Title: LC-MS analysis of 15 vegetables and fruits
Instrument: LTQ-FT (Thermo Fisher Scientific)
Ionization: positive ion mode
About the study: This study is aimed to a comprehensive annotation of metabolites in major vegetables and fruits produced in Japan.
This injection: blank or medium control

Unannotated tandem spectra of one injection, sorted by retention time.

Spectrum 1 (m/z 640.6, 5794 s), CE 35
{190.9: 605, 194.2: 471, 204.9: 528, 206.2: 593, 216.8: 590, 247.0: 871, 309.5: 788, 333.3: 7343, 335.4: 2636, 336.5: 1053, 338.1: 478, 369.3: 550, 370.6: 769, 372.5: 635, 373.3: 829, 387.3: 3364, 388.2: 2286, 389.2: 4255, 390.3: 6567, 406.8: 1599, 408.0: 2131, 423.3: 426, 447.2: 540, 459.5: 462, 480.2: 638, 533.5: 542, 554.4: 906, 555.4: 654, 569.4: 560, 587.2: 459, 591.1: 1017, 597.6: 1260, 604.4: 741, 612.3: 4431, 621.3: 4133, 622.6: 9999}

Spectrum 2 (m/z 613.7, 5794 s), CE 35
{200.9: 429, 232.9: 418, 305.3: 603, 306.3: 1187, 307.3: 8725, 308.2: 1040, 309.5: 730, 325.4: 539, 331.4: 410, 341.5: 408, 349.4: 2311, 361.5: 416, 363.5: 437, 397.2: 812, 432.2: 709, 455.0: 763, 467.5: 771, 481.3: 412, 496.2: 838, 503.9: 457, 507.6: 699, 517.2: 649, 546.2: 554, 551.4: 737, 553.4: 783, 554.1: 921, 555.3: 796, 559.5: 455, 564.3: 1262, 567.5: 2013, 568.7: 458, 571.7: 670, 595.5: 9999, 596.4: 1369, 597.9: 783, 613.3: 403}

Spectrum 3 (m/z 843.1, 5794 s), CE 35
{261.3: 4785, 270.2: 2915, 276.2: 2066, 284.3: 6523, 291.3: 1500, 313.1: 1930, 314.1: 1921, 335.2: 1629, 439.4: 2345, 445.0: 6015, 497.4: 1378, 503.3: 1445, 506.2: 1500, 559.8: 5082, 577.3: 2359, 607.4: 4074, 647.1: 2768, 661.5: 4951, 667.8: 2470, 703.1: 2549, 710.3: 2335, 762.0: 4404, 767.2: 1863, 782.2: 1985, 783.3: 1284, 785.5: 3330, 793.6: 7187, 796.5: 2722, 800.4: 1499, 805.2: 4162, 822.8: 2229, 824.3: 9999, 825.0: 2434, 825.7: 6557, 826.6: 3911, 828.7: 1972}

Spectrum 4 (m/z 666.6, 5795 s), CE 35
{226.2: 1496, 231.1: 910, 254.2: 547, 306.9: 1099, 311.2: 4238, 312.3: 1221, 313.2: 638, 329.3: 1105, 336.1: 704, 357.2: 582, 397.6: 650, 407.2: 1200, 410.6: 752, 415.4: 1218, 416.1: 704, 416.9: 1080, 421.6: 817, 439.1: 2749, 443.4: 971, 447.9: 586, 457.4: 1063, 488.0: 901, 537.3: 3664, 556.3: 1958, 573.6: 997, 579.5: 1222, 593.3: 901, 594.3: 718, 599.1: 1202, 618.5: 1632, 621.3: 965, 622.1: 1047, 624.9: 560, 635.7: 644, 649.5: 9999, 650.6: 3022}

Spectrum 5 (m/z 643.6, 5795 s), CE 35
{249.0: 267, 293.0: 204, 308.2: 640, 309.5: 622, 319.2: 277, 335.4: 4814, 336.4: 5766, 337.4: 1572, 351.6: 259, 353.1: 291, 355.2: 422, 371.2: 522, 381.5: 285, 411.0: 387, 415.2: 308, 430.1: 253, 446.5: 281, 459.3: 9999, 470.6: 254, 517.4: 276, 526.4: 204, 544.9: 247, 577.1: 351, 585.4: 286, 599.6: 478, 601.2: 296, 602.9: 713, 608.4: 222, 626.5: 2539, 627.3: 1501, 631.5: 263}

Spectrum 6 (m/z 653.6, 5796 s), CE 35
{186.8: 217, 201.0: 352, 214.9: 217, 219.0: 304, 265.2: 504, 323.4: 260, 327.4: 258, 333.1: 355, 348.1: 268, 355.4: 619, 359.1: 283, 371.2: 248, 383.2: 1710, 387.2: 680, 389.3: 629, 401.4: 740, 403.2: 934, 431.2: 329, 439.5: 635, 443.4: 680, 505.2: 201, 580.9: 213, 599.6: 669, 604.4: 323, 635.6: 9999}

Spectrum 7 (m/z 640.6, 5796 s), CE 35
{205.0: 618, 235.0: 987, 237.3: 552, 264.2: 504, 306.1: 1065, 308.3: 740, 333.4: 6742, 334.7: 2447, 335.4: 2490, 369.2: 775, 370.1: 554, 371.3: 2406, 372.4: 1449, 386.9: 543, 388.0: 1033, 389.3: 4426, 390.3: 6410, 406.6: 1517, 407.8: 4687, 409.1: 508, 430.9: 747, 453.2: 596, 482.3: 602, 494.4: 646, 544.2: 867, 577.6: 807, 591.5: 876, 593.9: 624, 598.0: 826, 599.1: 493, 603.8: 908, 604.8: 2302, 611.5: 1070, 612.6: 3747, 622.2: 9999, 623.3: 609}

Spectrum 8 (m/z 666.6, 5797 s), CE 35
{221.2: 821, 277.1: 591, 279.1: 1283, 311.1: 2575, 312.4: 2423, 327.4: 2195, 343.1: 684, 346.1: 603, 353.3: 627, 373.3: 1282, 387.3: 1551, 389.3: 1478, 395.5: 805, 415.4: 639, 419.2: 1167, 421.2: 658, 429.0: 816, 469.3: 616, 472.6: 697, 475.5: 641, 534.9: 588, 540.6: 687, 549.2: 829, 573.7: 1099, 595.3: 693, 603.4: 806, 607.6: 1240, 609.4: 843, 618.0: 1041, 621.5: 1759, 629.3: 981, 631.3: 1171, 632.4: 870, 635.4: 1139, 649.3: 9999, 650.5: 5214}

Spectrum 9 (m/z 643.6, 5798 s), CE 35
{189.1: 534, 309.1: 705, 323.2: 693, 331.5: 1117, 335.4: 4328, 336.4: 6230, 337.5: 2754, 339.3: 469, 357.0: 630, 363.6: 671, 371.2: 1377, 372.9: 691, 387.2: 398, 415.4: 580, 417.2: 466, 436.6: 507, 441.3: 419, 447.5: 477, 459.2: 9999, 523.2: 679, 530.7: 482, 540.0: 358, 542.8: 379, 577.1: 854, 586.4: 417, 595.3: 695, 599.4: 542, 602.1: 362, 604.4: 403, 608.3: 1011, 609.4: 528, 613.4: 569, 625.5: 475, 626.7: 4482, 627.6: 1301, 643.8: 416}

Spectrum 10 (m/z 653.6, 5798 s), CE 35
{201.0: 1216, 204.9: 313, 221.1: 323, 232.9: 324, 243.2: 360, 265.3: 526, 311.5: 224, 323.1: 524, 333.4: 243, 359.3: 226, 367.3: 242, 369.4: 267, 371.2: 471, 381.1: 332, 383.3: 2160, 387.2: 383, 389.2: 458, 391.5: 256, 401.2: 1291, 403.3: 549, 425.4: 265, 431.2: 225, 439.2: 481, 443.3: 706, 504.2: 234, 505.5: 251, 533.4: 236, 567.8: 330, 569.6: 258, 579.1: 266, 599.5: 850, 603.9: 319, 609.1: 300, 635.4: 9999, 636.5: 293, 644.1: 601}

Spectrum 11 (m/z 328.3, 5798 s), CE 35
{112.0: 209, 128.9: 469, 129.9: 288, 143.0: 206, 155.0: 213, 200.1: 261, 213.1: 283, 214.1: 479, 228.0: 472, 249.2: 243, 250.2: 765, 282.3: 728, 292.3: 402, 297.1: 435, 300.1: 240, 310.2: 9999, 328.1: 265}

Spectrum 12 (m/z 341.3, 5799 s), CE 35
{108.9: 345, 120.9: 380, 135.0: 202, 143.0: 421, 147.1: 250, 159.0: 307, 169.0: 261, 187.1: 373, 211.1: 269, 247.1: 610, 295.3: 388, 299.2: 229, 299.9: 234, 305.3: 504, 323.3: 9999}

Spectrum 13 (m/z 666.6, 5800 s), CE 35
{209.3: 1008, 279.1: 1249, 309.2: 1177, 311.3: 4301, 312.3: 1131, 323.1: 843, 337.3: 1027, 367.3: 798, 386.7: 869, 415.1: 1741, 419.4: 1135, 435.4: 1622, 438.2: 1228, 439.3: 800, 447.7: 689, 449.2: 673, 453.5: 1560, 461.1: 799, 467.4: 691, 509.6: 829, 533.6: 685, 553.1: 2424, 571.1: 1155, 579.4: 1238, 590.9: 707, 593.4: 2088, 597.4: 1135, 608.6: 802, 617.8: 1280, 621.0: 1470, 621.9: 1065, 623.5: 897, 626.2: 1617, 631.4: 2208, 649.3: 9999, 650.4: 2815}

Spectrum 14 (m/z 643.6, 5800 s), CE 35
{199.2: 301, 221.0: 412, 235.1: 620, 237.1: 289, 293.8: 385, 308.7: 671, 309.4: 909, 327.2: 1644, 335.3: 4270, 336.4: 4831, 337.5: 1297, 343.4: 311, 347.4: 382, 373.1: 441, 393.3: 440, 397.0: 323, 411.1: 440, 415.1: 763, 417.3: 456, 435.6: 326, 444.2: 406, 447.4: 403, 459.3: 9999, 477.4: 518, 491.5: 293, 559.3: 586, 565.2: 460, 574.6: 365, 577.4: 411, 586.5: 552, 595.3: 733, 600.2: 359, 602.5: 392, 609.0: 576, 626.3: 2810, 627.2: 3342}

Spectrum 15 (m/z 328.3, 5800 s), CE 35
{110.9: 262, 128.9: 296, 129.9: 243, 143.1: 243, 156.0: 227, 214.1: 403, 228.2: 504, 250.2: 546, 279.2: 352, 282.2: 493, 292.1: 422, 297.0: 398, 310.2: 9999}

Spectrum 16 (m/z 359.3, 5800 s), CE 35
{159.1: 239, 233.2: 212, 247.2: 620, 251.2: 2561, 253.3: 288, 265.3: 1034, 310.2: 202, 315.3: 374, 323.3: 368, 341.2: 9999, 344.1: 667}

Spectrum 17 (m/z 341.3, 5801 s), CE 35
{107.0: 204, 108.9: 217, 121.1: 440, 134.9: 410, 143.0: 279, 149.1: 443, 157.0: 264, 159.0: 454, 169.0: 370, 173.0: 556, 215.0: 242, 247.2: 462, 283.0: 250, 295.3: 316, 299.2: 204, 305.2: 568, 313.1: 229, 323.3: 9999, 341.1: 259}

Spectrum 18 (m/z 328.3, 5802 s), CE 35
{96.8: 230, 110.8: 215, 129.0: 311, 129.9: 261, 143.1: 237, 200.1: 212, 213.1: 258, 214.1: 632, 228.1: 471, 250.2: 690, 279.1: 264, 282.2: 599, 292.3: 394, 297.1: 473, 310.2: 9999}

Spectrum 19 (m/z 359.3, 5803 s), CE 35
{120.9: 246, 247.2: 391, 251.3: 2700, 265.3: 645, 315.4: 369, 323.4: 391, 341.3: 9999, 344.2: 1232}

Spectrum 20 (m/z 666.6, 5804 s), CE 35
{191.4: 852, 287.2: 1199, 312.2: 1014, 338.3: 856, 358.2: 842, 361.4: 803, 362.1: 842, 371.0: 1946, 410.7: 1113, 416.9: 1206, 422.7: 1058, 439.3: 999, 479.5: 1203, 506.6: 898, 513.0: 962, 523.1: 942, 536.1: 1005, 542.4: 1200, 551.5: 914, 583.3: 3108, 586.3: 1144, 597.9: 2905, 601.3: 5356, 605.4: 912, 607.6: 1543, 609.5: 1618, 615.3: 1725, 619.5: 5546, 624.2: 1485, 633.4: 1468, 637.0: 2397, 640.4: 1691, 641.6: 1431, 649.1: 1813, 650.3: 9999, 651.3: 8988}

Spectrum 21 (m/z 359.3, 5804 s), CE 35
{135.0: 349, 233.3: 405, 247.2: 731, 251.1: 3330, 265.2: 1750, 323.4: 598, 341.3: 9999, 344.3: 1136}

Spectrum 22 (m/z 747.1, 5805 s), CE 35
{213.1: 825, 245.1: 613, 247.2: 1327, 316.3: 1737, 322.4: 923, 347.4: 798, 357.5: 1357, 391.1: 611, 399.3: 721, 415.0: 721, 423.3: 726, 435.7: 849, 439.6: 674, 447.5: 1268, 493.3: 1431, 506.1: 1116, 507.8: 585, 519.5: 899, 531.1: 586, 534.0: 711, 547.6: 1280, 551.4: 845, 582.3: 737, 614.3: 1379, 632.5: 936, 642.6: 1329, 651.2: 855, 658.7: 659, 659.6: 976, 689.5: 1510, 692.4: 759, 701.7: 679, 711.2: 1299, 728.4: 7685, 729.3: 9999, 730.5: 1836}

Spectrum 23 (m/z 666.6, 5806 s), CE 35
{207.3: 1526, 259.2: 1782, 271.0: 2927, 279.2: 1067, 280.1: 1691, 310.8: 1918, 311.4: 2986, 312.6: 2749, 343.1: 987, 367.3: 1913, 385.9: 1163, 399.6: 1167, 408.1: 1664, 417.3: 1858, 422.5: 971, 423.3: 1163, 428.3: 1005, 463.2: 1556, 493.3: 1337, 521.0: 1404, 540.2: 1404, 578.9: 3027, 597.8: 1498, 601.4: 1442, 603.4: 2334, 605.2: 1379, 606.7: 1199, 611.1: 976, 619.4: 9970, 621.9: 1412, 627.2: 1141, 630.3: 1943, 633.2: 1780, 649.4: 1243, 650.5: 9999, 651.8: 3589}

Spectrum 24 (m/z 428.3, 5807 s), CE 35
{138.8: 1344, 144.8: 1252, 150.7: 1233, 172.0: 1064, 177.0: 1031, 186.0: 3186, 204.0: 1442, 228.2: 1548, 243.1: 1111, 253.1: 1074, 271.1: 3169, 284.3: 1918, 295.1: 2334, 298.2: 1478, 318.7: 3183, 327.2: 1249, 336.2: 3791, 355.1: 1297, 361.0: 2149, 369.2: 1202, 372.2: 2754, 372.9: 1405, 379.1: 8207, 382.3: 6845, 383.3: 1930, 386.3: 1251, 387.1: 5068, 392.2: 6786, 393.4: 2658, 397.2: 9843, 404.6: 2820, 409.5: 2690, 410.2: 9999, 411.0: 2226, 411.9: 1333, 419.2: 1230}

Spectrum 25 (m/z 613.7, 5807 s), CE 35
{204.1: 464, 223.0: 867, 247.2: 464, 279.2: 486, 305.4: 5165, 306.4: 1795, 307.3: 9999, 308.2: 3501, 309.3: 1391, 327.4: 446, 341.2: 702, 349.7: 1383, 391.4: 749, 395.4: 626, 411.4: 426, 421.4: 987, 449.3: 615, 450.5: 542, 455.1: 2248, 477.8: 905, 481.3: 458, 504.5: 429, 508.2: 413, 512.4: 659, 515.4: 457, 524.6: 654, 528.2: 704, 540.2: 395, 553.7: 470, 564.0: 746, 567.2: 833, 578.2: 725, 581.4: 409, 595.4: 6782, 596.4: 1816, 613.6: 550}

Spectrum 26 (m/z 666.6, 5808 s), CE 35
{198.0: 1114, 204.9: 821, 237.0: 698, 271.2: 983, 312.7: 983, 347.1: 1150, 363.9: 1599, 369.6: 660, 389.6: 657, 398.3: 1284, 416.6: 802, 418.6: 2563, 421.3: 902, 435.4: 799, 440.3: 1443, 459.4: 682, 472.1: 742, 478.0: 746, 507.8: 731, 521.4: 1249, 536.6: 1121, 555.6: 877, 557.3: 740, 565.5: 916, 587.4: 1340, 601.7: 795, 605.4: 731, 608.7: 1023, 619.4: 2466, 627.3: 677, 632.7: 2837, 636.5: 908, 639.2: 851, 640.3: 1858, 650.4: 9999, 651.3: 5859}

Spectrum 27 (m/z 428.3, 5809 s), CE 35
{151.2: 766, 175.1: 556, 185.9: 4326, 195.1: 633, 221.3: 1621, 228.4: 984, 230.2: 1383, 233.8: 530, 240.1: 757, 270.3: 846, 271.2: 628, 280.4: 680, 289.8: 559, 297.5: 840, 312.3: 632, 316.3: 1556, 319.1: 1312, 325.0: 594, 332.1: 972, 336.3: 647, 347.3: 901, 356.8: 753, 368.3: 1000, 379.3: 3181, 381.7: 1858, 382.3: 1299, 383.3: 1119, 387.1: 1363, 397.2: 9999, 400.3: 1753, 404.9: 871, 409.6: 1692, 410.3: 8930, 411.3: 928, 419.7: 1203, 428.5: 910}

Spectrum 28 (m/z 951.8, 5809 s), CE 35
{377.1: 284, 431.1: 892, 433.1: 385, 470.1: 266, 516.6: 568, 523.5: 351, 545.4: 398, 652.9: 442, 697.6: 2544, 699.3: 540, 738.5: 232, 755.7: 232, 757.4: 545, 765.4: 335, 794.5: 437, 850.2: 330, 864.0: 309, 891.1: 277, 905.4: 652, 915.1: 233, 933.8: 1378, 935.1: 1599, 935.8: 9999, 945.6: 478, 952.0: 871}

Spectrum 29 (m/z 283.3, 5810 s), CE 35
{88.9: 335, 93.1: 363, 95.0: 1449, 96.8: 389, 100.9: 548, 109.0: 1052, 111.0: 597, 115.1: 468, 120.9: 1218, 123.1: 961, 129.0: 359, 135.0: 1858, 147.0: 298, 149.0: 1595, 150.9: 395, 153.0: 299, 163.1: 1046, 165.0: 729, 171.1: 547, 177.1: 1102, 185.1: 356, 191.2: 578, 195.0: 765, 199.2: 638, 201.1: 453, 213.2: 1136, 219.1: 310, 225.0: 348, 227.1: 671, 239.2: 400, 241.4: 373, 247.2: 5341, 248.3: 3047, 265.1: 9999, 266.2: 2715, 267.0: 1014}

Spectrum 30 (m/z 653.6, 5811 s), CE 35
{201.1: 947, 202.3: 577, 205.0: 505, 215.1: 602, 219.8: 566, 229.1: 612, 233.1: 420, 265.2: 823, 266.1: 668, 306.7: 392, 327.4: 729, 347.3: 576, 355.1: 747, 381.1: 991, 383.3: 2383, 384.4: 1492, 389.3: 448, 401.3: 1943, 402.3: 667, 403.6: 904, 404.3: 557, 407.1: 920, 440.4: 408, 462.3: 499, 478.6: 573, 569.2: 366, 586.3: 578, 587.5: 540, 594.5: 373, 595.5: 368, 605.4: 363, 613.3: 360, 623.3: 1954, 625.4: 442, 636.5: 9999, 637.3: 1165}

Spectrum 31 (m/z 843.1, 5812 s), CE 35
{293.0: 2668, 309.3: 2214, 313.3: 3601, 331.4: 2350, 352.3: 4338, 370.1: 2802, 395.4: 2407, 401.3: 1885, 408.4: 8105, 417.5: 3396, 419.7: 2942, 427.3: 2746, 434.2: 2407, 499.0: 6401, 505.4: 2541, 508.4: 4104, 523.3: 3615, 547.2: 3518, 578.8: 2939, 580.5: 2232, 607.5: 6396, 635.5: 2065, 699.3: 5561, 713.3: 4204, 720.3: 2018, 725.8: 2859, 726.4: 1758, 739.0: 5776, 742.7: 2230, 775.7: 3596, 785.4: 5112, 789.1: 8598, 796.1: 1753, 806.5: 9999, 807.3: 2091, 825.1: 9345}

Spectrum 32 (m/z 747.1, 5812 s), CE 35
{225.1: 1644, 265.1: 1333, 271.1: 1677, 287.4: 917, 296.3: 765, 309.2: 1063, 323.0: 1532, 324.8: 1258, 379.6: 1221, 389.3: 937, 395.1: 2732, 402.4: 1783, 407.6: 1130, 431.2: 1482, 435.4: 801, 503.3: 1099, 510.9: 783, 513.2: 1273, 547.3: 853, 565.2: 1756, 572.3: 2457, 588.2: 773, 595.3: 1140, 608.8: 769, 630.5: 1126, 633.1: 762, 648.7: 2624, 671.1: 1799, 675.6: 1380, 700.4: 1534, 701.6: 1021, 711.2: 4550, 714.7: 1017, 728.3: 9999, 729.3: 6401, 730.2: 2020}

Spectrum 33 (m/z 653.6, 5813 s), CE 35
{191.0: 271, 201.0: 565, 215.1: 428, 219.1: 424, 243.3: 605, 265.1: 261, 302.1: 297, 319.3: 264, 323.0: 410, 333.1: 427, 347.6: 364, 355.4: 358, 369.2: 961, 379.3: 288, 383.4: 2181, 384.4: 1332, 387.4: 475, 389.4: 329, 401.4: 576, 402.3: 294, 404.4: 310, 408.1: 292, 416.4: 421, 426.3: 381, 440.8: 357, 444.5: 351, 509.5: 247, 572.4: 324, 573.6: 311, 600.3: 471, 605.5: 1828, 617.4: 369, 618.5: 326, 636.6: 9999, 637.9: 699, 653.9: 296}

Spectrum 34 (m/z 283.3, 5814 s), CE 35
{88.9: 350, 93.0: 449, 94.9: 937, 96.9: 1006, 100.9: 346, 107.0: 468, 109.0: 1069, 111.1: 923, 114.9: 632, 121.0: 1141, 123.0: 770, 133.0: 563, 135.0: 1094, 137.1: 611, 149.1: 1584, 150.3: 442, 151.2: 552, 165.1: 544, 171.0: 939, 177.1: 959, 185.0: 1006, 191.2: 470, 199.1: 719, 207.2: 365, 209.2: 352, 211.1: 361, 213.1: 426, 224.9: 383, 227.2: 358, 239.2: 716, 241.2: 470, 247.1: 5087, 248.3: 3012, 265.2: 9999, 266.2: 3532, 267.0: 659}

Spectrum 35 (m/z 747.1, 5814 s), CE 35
{251.0: 712, 297.0: 874, 306.2: 1472, 315.2: 537, 324.0: 1215, 325.8: 1365, 343.5: 638, 353.1: 587, 373.7: 1575, 387.1: 1589, 390.1: 1166, 394.5: 867, 414.5: 1367, 455.4: 2385, 477.2: 1867, 490.7: 682, 492.9: 690, 513.1: 625, 532.9: 520, 538.6: 1109, 547.2: 2062, 613.6: 1047, 653.5: 671, 663.6: 1631, 665.3: 793, 675.7: 1053, 687.9: 809, 688.8: 889, 691.7: 543, 697.4: 3125, 701.3: 931, 711.2: 3349, 716.7: 892, 728.1: 8520, 729.3: 9999, 730.0: 1483}

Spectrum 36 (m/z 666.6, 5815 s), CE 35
{208.9: 870, 242.9: 784, 308.5: 861, 309.1: 838, 309.7: 1318, 311.3: 9999, 355.4: 745, 405.9: 1771, 439.8: 1348, 470.5: 848, 489.2: 735, 537.0: 1554, 545.4: 909, 548.2: 1770, 553.8: 1164, 581.4: 1133, 592.3: 824, 599.4: 1240, 603.0: 1880, 610.6: 1372, 612.9: 879, 617.3: 6425, 620.2: 3491, 621.3: 2571, 623.1: 815, 625.4: 920, 630.1: 760, 633.3: 1012, 635.3: 956, 639.2: 1953, 643.1: 2298, 648.3: 3672, 649.3: 1180, 656.0: 1391, 656.9: 1025, 666.8: 1117}

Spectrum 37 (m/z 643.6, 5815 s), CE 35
{223.2: 322, 308.4: 945, 331.0: 252, 335.4: 9999, 336.4: 5019, 337.4: 330, 349.6: 230, 356.1: 346, 372.1: 305, 373.3: 333, 375.6: 330, 416.5: 203, 429.5: 228, 508.8: 416, 513.5: 254, 540.8: 213, 562.5: 290, 579.3: 203, 581.7: 229, 589.6: 425, 597.2: 682, 601.7: 312, 621.4: 245, 625.6: 2878, 626.5: 396}

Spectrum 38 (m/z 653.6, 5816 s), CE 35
{201.1: 511, 221.0: 345, 229.1: 348, 233.0: 601, 249.2: 376, 320.4: 338, 334.0: 565, 336.6: 331, 355.3: 533, 372.4: 336, 383.2: 2014, 384.3: 2480, 389.5: 438, 401.3: 361, 402.4: 602, 403.3: 579, 404.4: 561, 407.0: 367, 433.2: 384, 469.4: 384, 473.5: 644, 559.9: 492, 573.1: 716, 580.3: 764, 587.4: 411, 591.4: 659, 594.9: 350, 599.6: 558, 600.6: 383, 605.2: 812, 618.4: 336, 619.1: 782, 622.5: 326, 626.9: 517, 636.5: 9999, 637.8: 892}

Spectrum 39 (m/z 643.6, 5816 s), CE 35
{222.4: 501, 264.7: 388, 321.3: 721, 328.2: 533, 335.1: 499, 335.8: 621, 336.4: 491, 337.5: 2856, 338.3: 653, 341.9: 976, 351.1: 586, 352.4: 555, 353.1: 738, 364.4: 412, 368.2: 535, 388.3: 497, 394.9: 706, 411.1: 671, 416.3: 1268, 423.6: 497, 456.4: 506, 459.3: 2641, 460.3: 4255, 464.2: 447, 471.7: 675, 555.8: 586, 559.7: 482, 565.4: 941, 578.6: 412, 586.3: 394, 600.2: 1310, 601.7: 621, 609.3: 409, 613.7: 572, 627.4: 9999, 628.2: 681}

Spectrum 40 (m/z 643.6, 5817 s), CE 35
{308.4: 858, 309.5: 214, 335.4: 9999, 336.4: 3706, 337.3: 679, 355.8: 288, 388.6: 244, 411.1: 359, 423.0: 257, 443.6: 273, 551.6: 268, 555.3: 273, 594.2: 261, 597.4: 843, 602.0: 415, 607.4: 305, 625.4: 1028, 626.3: 576, 633.7: 298, 643.8: 431}
